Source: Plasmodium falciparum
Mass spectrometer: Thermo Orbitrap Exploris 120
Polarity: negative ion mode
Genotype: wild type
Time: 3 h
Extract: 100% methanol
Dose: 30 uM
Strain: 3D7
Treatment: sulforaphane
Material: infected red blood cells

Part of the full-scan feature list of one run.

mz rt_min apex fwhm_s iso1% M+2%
702.759 12.51 2.7e5 10 - -
959.669 12.51 2.3e5 14 - -
906.686 12.51 2.2e5 11 - -
680.768 12.51 1.8e5 16 - -
822.054 12.51 1.6e5 16 - -
700.088 12.51 1.3e5 10 - -
912.018 12.51 8.9e4 9 - -
806.052 12.51 8.9e4 9 - -
934.008 12.51 8.8e4 11 - -
982.660 12.51 8.7e4 9 - -
809.058 12.51 8.1e4 17 - -
748.242 12.51 7.6e4 13 - -
695.260 12.51 7.2e4 15 - -
662.273 12.51 6.5e4 19 - -
820.717 12.52 2.4e5 16 - -
914.687 12.52 1.8e5 17 - -
308.061 12.52 1.3e5 23 - -
575.804 12.52 1.1e5 11 - -
597.799 12.52 8.7e4 14 - -
715.256 12.52 7.1e4 12 - -
199.145 12.52 7.1e4 32 - -
842.712 12.52 7.1e4 7 - -
738.080 12.54 2.1e5 12 - -
879.367 12.54 2.0e5 17 - -
844.045 12.54 1.6e5 22 - -
892.697 12.54 1.5e5 11 - -
926.683 12.54 1.4e5 18 - -
1020.653 12.54 9.0e4 20 - -
898.686 12.54 7.9e4 11 - -
879.700 12.54 7.1e4 10 99 -
473.311 12.54 7.0e4 28 - -
857.376 12.55 1.7e5 16 - -
950.009 12.55 1.6e5 9 - -
667.438 12.55 1.4e5 11 - -
947.339 12.55 7.7e4 10 - -
703.427 12.55 6.3e4 5 - -
773.402 12.57 2.5e5 18 - -
808.723 12.57 2.2e5 12 - -
963.341 12.57 1.3e5 13 - -
736.749 12.57 1.2e5 14 - -
362.051 12.58 2.5e5 13 - -
786.733 12.58 1.6e5 17 - -
716.089 12.58 1.3e5 18 - -
998.661 12.58 1.1e5 28 - -
1012.651 12.58 9.1e4 11 - -
217.119 12.58 7.7e4 11 - -
766.074 12.58 7.2e4 9 - -
115.004 12.60 3.3e5 16 - -
228.924 12.60 1.1e5 9 - -
275.088 12.60 7.8e4 9 - -
738.415 12.60 6.5e4 12 - -
767.751 12.61 1.4e5 6 - -
725.758 12.61 1.0e5 16 - -
955.179 12.61 1.0e5 8 - -
384.033 12.61 8.1e4 11 - -
817.398 12.63 1.8e5 6 - -
372.141 12.63 1.5e5 11 - -
71.014 12.63 1.2e5 8 - -
93.020 12.63 8.0e4 22 - -
825.393 12.64 1.7e5 5 - -
985.330 12.64 1.5e5 10 - -
928.019 12.64 1.4e5 25 - -
228.923 12.64 1.3e5 27 - -
96.977 12.64 7.3e4 36 - -
708.771 12.64 6.3e4 14 - -
259.022 12.66 4.6e5 14 - -
1001.667 12.67 1.4e5 36 - -
71.014 12.67 1.2e5 6 - -
345.214 12.67 9.1e4 16 - -
845.222 12.69 1.8e5 50 - -
838.724 12.69 1.6e5 7 - -
866.059 12.69 1.1e5 37 - -
825.060 12.70 2.7e5 51 - -
957.432 12.70 7.7e4 11 - -
918.710 12.70 7.3e4 13 - -
928.059 12.72 8.4e4 18 - -
131.035 12.72 7.1e4 26 - -
84.991 12.72 7.0e4 20 - -
348.888 12.73 2.6e5 35 - -
228.926 12.73 1.8e5 18 - -
269.958 12.73 1.0e5 38 - -
676.112 12.73 8.3e4 23 - -
864.743 12.73 7.9e4 9 - -
212.955 12.73 7.0e4 13 - -
168.973 12.73 6.7e4 27 - -
983.922 12.75 1.2e5 9 - -
633.127 12.75 1.1e5 12 - -
1015.673 12.75 7.3e4 51 - -
236.105 12.75 6.9e4 10 - -
484.850 12.76 3.8e5 34 - -
719.263 12.76 3.3e5 55 - -
611.145 12.76 1.8e5 14 - -
917.700 12.76 9.4e4 53 - -
900.065 12.76 9.2e4 23 - -
124.972 12.76 9.1e4 30 - -
286.891 12.76 7.7e4 37 - -
194.906 12.78 4.7e5 10 - -
654.788 12.78 4.6e5 60 - -
368.884 12.78 2.5e5 34 - -
560.817 12.78 1.5e5 37 - -
154.994 12.78 9.4e4 43 - -
907.393 12.78 9.0e4 8 - -
392.043 12.78 7.4e4 28 - -
936.701 12.78 7.1e4 8 - -
188.934 12.78 6.2e4 8 - -
202.953 12.80 6.4e5 37 - -
864.718 12.80 1.9e5 59 - -
442.865 12.80 1.9e5 28 - -
739.428 12.80 1.7e5 42 - -
979.676 12.80 1.6e5 43 - -
580.813 12.80 1.4e5 56 - -
334.883 12.80 9.7e4 20 - -
378.886 12.80 9.5e4 30 - -
122.025 12.80 7.2e4 12 - -
316.060 12.80 7.1e4 6 - -
577.803 12.80 6.7e4 5 - -
453.850 12.81 4.5e5 41 - -
480.853 12.81 3.0e5 35 - -
860.381 12.81 2.2e5 18 - -
190.955 12.81 1.7e5 30 - -
1020.161 12.81 1.7e5 5 - -
931.358 12.81 1.6e5 14 - -
732.426 12.81 1.5e5 33 - -
904.198 12.81 1.5e5 18 - -
125.900 12.81 1.0e5 28 - -
964.695 12.81 6.5e4 9 - -
922.047 12.81 6.2e4 12 - -
204.971 12.83 5.3e5 33 - -
171.960 12.83 4.0e5 31 - -
613.799 12.83 3.8e5 49 - -
182.989 12.83 3.6e5 39 - -
228.939 12.83 1.8e5 38 - -
684.108 12.83 1.8e5 9 - -
898.205 12.83 1.8e5 8 - -
852.719 12.83 1.4e5 28 - -
522.863 12.83 1.1e5 42 - -
967.432 12.83 1.0e5 5 - -
141.981 12.83 9.5e4 37 - -
957.681 12.83 9.0e4 19 - -
489.853 12.83 8.0e4 13 - -
894.052 12.83 6.8e4 4 - -
1014.670 12.84 5.2e5 57 - -
838.056 12.84 5.1e5 56 - -
767.413 12.84 5.0e5 54 - -
277.925 12.84 4.9e5 34 - -
376.907 12.84 3.2e5 32 - -
707.770 12.84 2.6e5 58 - -
343.896 12.84 2.5e5 23 - -
754.417 12.84 2.3e5 46 - -
189.943 12.84 1.7e5 38 - -
1037.656 12.84 1.5e5 14 - -
844.077 12.84 1.4e5 7 - -
449.861 12.84 1.2e5 24 - -
957.369 12.84 1.1e5 9 - -
759.761 12.84 8.7e4 31 - -
929.374 12.84 8.6e4 46 - -
1004.670 12.84 8.5e4 36 - -
103.411 12.84 8.2e4 55 - -
817.733 12.84 6.9e4 10 - -
588.835 12.84 6.2e4 27 - -
754.082 12.86 6.2e5 57 - -
368.383 12.86 4.7e5 36 - -
666.280 12.86 3.6e5 49 - -
230.936 12.86 3.5e5 38 - -
402.872 12.86 3.0e5 32 - -
336.900 12.86 2.8e5 37 - -
803.069 12.86 2.1e5 20 - -
465.856 12.86 2.1e5 44 - -
305.069 12.86 2.0e5 15 - -
984.173 12.86 1.9e5 40 - -
993.671 12.86 1.7e5 17 - -
295.405 12.86 1.7e5 31 - -
91.637 12.86 1.5e5 54 - -
958.683 12.86 1.1e5 25 - -
653.796 12.86 9.1e4 50 - -
811.761 12.86 8.7e4 37 - -
901.381 12.86 8.4e4 8 - -
93.020 12.86 6.8e4 6 - -
633.294 12.87 2.5e5 54 - -
855.726 12.87 2.2e5 38 - -
940.688 12.87 1.1e5 11 - -
655.289 12.87 1.0e5 43 71 -
858.732 12.87 1.0e5 13 - -
992.690 12.87 9.4e4 15 - -
468.855 12.87 9.0e4 30 - -
335.398 12.87 7.3e4 21 - -
96.988 12.89 5.6e5 39 - -
335.899 12.89 5.0e5 36 - -
838.391 12.89 2.0e5 12 - -
683.773 12.89 1.7e5 58 - -
124.002 12.89 1.5e5 35 - -
1002.001 12.89 1.4e5 21 - -
970.710 12.89 1.3e5 28 - -
190.944 12.89 1.2e5 40 - -
1037.323 12.89 1.0e5 7 - -
400.850 12.89 1.0e5 16 - -
334.883 12.89 9.9e4 19 - -
164.978 12.89 8.8e4 30 - -
1010.414 12.89 7.3e4 26 - -
727.779 12.89 7.2e4 12 - -
359.891 12.90 5.8e5 36 - -
270.942 12.90 4.8e5 35 - -
145.983 12.90 4.0e5 38 - -
760.752 12.90 3.0e5 57 - -
866.716 12.90 2.7e5 57 - -
237.932 12.90 2.6e5 33 - -
970.681 12.90 2.4e5 36 - -
165.973 12.90 2.1e5 30 - -
878.209 12.90 2.0e5 39 - -
147.963 12.90 1.7e5 32 - -
505.848 12.90 1.5e5 10 - -
914.199 12.90 1.4e5 17 - -
782.076 12.90 1.4e5 54 - -
99.006 12.90 1.1e5 31 - -
181.009 12.90 1.1e5 35 - -
822.753 12.90 1.1e5 39 - -
93.034 12.90 9.1e4 85 - -
402.883 12.90 8.7e4 26 - -
914.720 12.90 8.3e4 26 - -
203.987 12.90 7.9e4 21 - -
293.920 12.92 6.2e5 36 - -
314.900 12.92 5.6e5 33 - -
253.927 12.92 5.2e5 33 - -
732.091 12.92 4.8e5 55 - -
873.378 12.92 4.8e5 55 - -
399.884 12.92 4.1e5 36 - -
686.276 12.92 3.1e5 54 - -
895.702 12.92 2.3e5 59 - -
790.072 12.92 2.0e5 17 - -
580.312 12.92 1.5e5 48 - -
923.362 12.92 1.3e5 47 - -
961.690 12.92 1.3e5 30 - -
1004.170 12.92 1.3e5 40 - -
760.095 12.92 1.3e5 47 - -
314.918 12.92 1.2e5 24 - -
242.948 12.92 9.5e4 36 - -
692.782 12.92 9.3e4 49 - -
122.965 12.92 8.3e4 20 - -
814.736 12.92 7.3e4 7 - -
652.789 12.93 6.7e5 47 - -
826.730 12.93 1.8e5 50 - -
774.749 12.93 1.4e5 26 - -
296.908 12.93 1.4e5 34 - -
211.953 12.93 1.1e5 26 - -
788.089 12.93 1.0e5 21 - -
697.105 12.93 1.0e5 49 - -
940.940 12.93 9.1e4 12 - -
571.820 12.93 8.5e4 9 - -
73.976 12.93 7.5e4 61 - -
897.703 12.95 6.3e5 59 21 -
683.439 12.95 6.1e5 57 - -
229.935 12.95 5.4e5 36 - -
246.942 12.95 2.9e5 39 - -
789.738 12.95 2.9e5 15 - -
739.760 12.95 2.4e5 35 - -
313.918 12.95 2.0e5 28 - -
767.750 12.95 1.9e5 15 81 -
633.795 12.95 1.5e5 35 - -
780.763 12.95 1.5e5 29 - -
830.738 12.95 1.4e5 36 - -
803.403 12.95 1.4e5 32 - -
823.410 12.95 1.2e5 24 - -
888.041 12.95 1.0e5 29 - -
994.005 12.95 8.3e4 17 - -
164.964 12.95 8.3e4 26 - -
951.356 12.95 7.4e4 33 - -
918.710 12.95 7.1e4 9 - -
91.030 12.95 7.1e4 14 - -
895.368 12.96 5.3e5 49 - -
401.369 12.96 4.5e5 57 - -
348.387 12.96 4.5e5 36 - -
526.828 12.96 3.7e5 45 - -
758.754 12.96 3.6e5 53 - -
749.761 12.96 2.8e5 55 - -
696.772 12.96 2.6e5 54 - -
817.398 12.96 2.2e5 15 - -
256.927 12.96 1.6e5 22 - -
919.698 12.96 1.6e5 46 - -
845.392 12.96 1.6e5 19 - -
614.801 12.96 1.5e5 39 - -
980.010 12.96 1.4e5 18 - -
724.774 12.96 1.4e5 35 - -
872.070 12.96 1.2e5 24 - -
864.744 12.96 1.1e5 9 - -
833.744 12.96 1.1e5 43 - -
907.392 12.96 1.0e5 11 - -
142.982 12.96 1.0e5 26 - -
747.089 12.96 9.1e4 35 - -
334.907 12.96 9.1e4 27 - -
928.717 12.96 8.4e4 19 - -
983.922 12.96 8.1e4 5 - -
261.029 12.96 7.6e4 14 - -
942.714 12.96 7.4e4 37 - -
303.909 12.96 7.1e4 24 - -
187.955 12.98 5.4e5 37 - -
944.020 12.98 4.8e5 36 - -
227.948 12.98 3.2e5 36 - -
613.298 12.98 3.0e5 58 - -
416.899 12.98 2.4e5 36 - -
482.871 12.98 2.0e5 31 - -
643.797 12.98 1.8e5 15 - -
514.334 12.98 1.5e5 33 - -
590.815 12.98 1.5e5 31 - -
944.355 12.98 1.5e5 47 - -
362.891 12.98 1.3e5 32 - -
909.368 12.98 1.2e5 39 - -
795.416 12.98 1.2e5 25 - -
79.863 12.98 1.2e5 59 - -
548.829 12.98 1.2e5 31 - -
101.989 12.98 1.1e5 47 - -
232.925 12.98 8.5e4 12 - -
356.904 12.98 8.4e4 27 - -
180.926 12.98 8.3e4 16 - -
163.963 12.98 8.3e4 24 - -
1020.414 12.98 7.6e4 9 - -
971.691 12.98 6.5e4 11 - -
188.945 12.98 6.4e4 12 - -
194.906 12.99 7.1e5 5 - -
802.737 12.99 6.0e5 57 - -
1001.332 12.99 3.7e5 36 - -
310.935 12.99 3.6e5 35 - -
272.922 12.99 3.4e5 37 - -
813.734 12.99 2.3e5 57 - -
810.071 12.99 1.6e5 39 - -
951.187 12.99 1.6e5 31 - -
1010.163 12.99 1.6e5 11 - -
296.919 12.99 1.3e5 34 - -
661.448 12.99 1.2e5 25 - -
1037.322 12.99 1.1e5 22 - -
880.713 12.99 1.0e5 38 - -
400.885 12.99 9.6e4 6 - -
228.941 12.99 7.8e4 26 - -
967.432 12.99 7.4e4 28 - -
1025.663 12.99 6.6e4 12 - -
979.342 13.01 3.3e5 48 - -
719.095 13.01 1.9e5 48 68 -
909.034 13.01 1.6e5 46 - -
186.972 13.01 9.1e4 36 - -
789.404 13.02 6.8e5 55 - -
792.240 13.02 2.3e5 57 56 -
772.746 13.02 1.8e5 46 - -
746.755 13.02 1.8e5 52 - -
845.724 13.02 1.5e5 47 - -
752.767 13.02 1.1e5 25 - -
993.923 13.02 8.9e4 9 - -
408.883 13.02 8.8e4 28 - -
936.700 13.02 8.0e4 23 - -
860.047 13.04 5.9e5 55 - -
825.227 13.04 2.4e5 54 - -
972.681 13.04 2.0e5 39 - -
931.191 13.04 2.0e5 44 - -
931.024 13.04 1.6e5 53 - -
1037.155 13.04 1.4e5 15 - -
896.037 13.04 1.4e5 14 - -
851.404 13.04 1.1e5 36 - -
71.014 13.04 8.7e4 25 - -
887.709 13.04 8.5e4 8 - -
858.731 13.04 8.5e4 11 - -
907.723 13.04 6.9e4 15 - -
950.685 13.05 5.0e5 51 28 -
860.716 13.05 1.6e5 22 - -
1015.332 13.05 9.9e4 21 - -
601.806 13.07 2.1e5 58 - -
648.118 13.07 1.4e5 36 - -
874.046 13.07 1.4e5 41 - -
878.710 13.07 1.3e5 54 - -
107.934 13.07 1.2e5 46 - -
939.707 13.07 1.2e5 16 - -
102.990 13.07 8.7e4 47 - -
928.059 13.07 7.7e4 20 - -
879.399 13.07 7.6e4 6 - -
894.052 13.07 6.7e4 13 - -
761.254 13.07 6.7e4 5 - -
983.672 13.08 6.2e5 54 - -
1003.667 13.08 3.2e5 53 - -
772.245 13.08 2.4e5 62 - -
957.181 13.08 1.6e5 23 - -
886.726 13.08 1.5e5 32 - -
967.180 13.08 1.5e5 17 - -
909.709 13.08 8.3e4 58 - -
758.778 13.08 7.1e4 6 - -
844.720 13.10 7.1e5 59 - -
739.259 13.10 2.5e5 52 - -
560.316 13.10 2.0e5 42 - -
674.797 13.10 8.7e4 21 - -
958.682 13.10 7.3e4 33 - -
697.439 13.10 6.7e4 14 - -
966.011 13.11 4.0e5 47 - -
754.751 13.11 1.6e5 19 - -
305.249 13.11 6.7e4 48 - -
1020.412 13.11 6.7e4 12 - -
836.749 13.13 6.8e4 29 - -
992.690 13.14 1.2e5 19 - -
972.022 13.14 1.1e5 6 - -
986.677 13.14 8.0e4 7 - -
489.853 13.14 7.5e4 13 - -
698.273 13.14 7.2e4 23 - -
966.345 13.16 1.5e5 35 - -
944.689 13.16 1.3e5 15 - -
241.012 13.17 7.9e4 12 - -
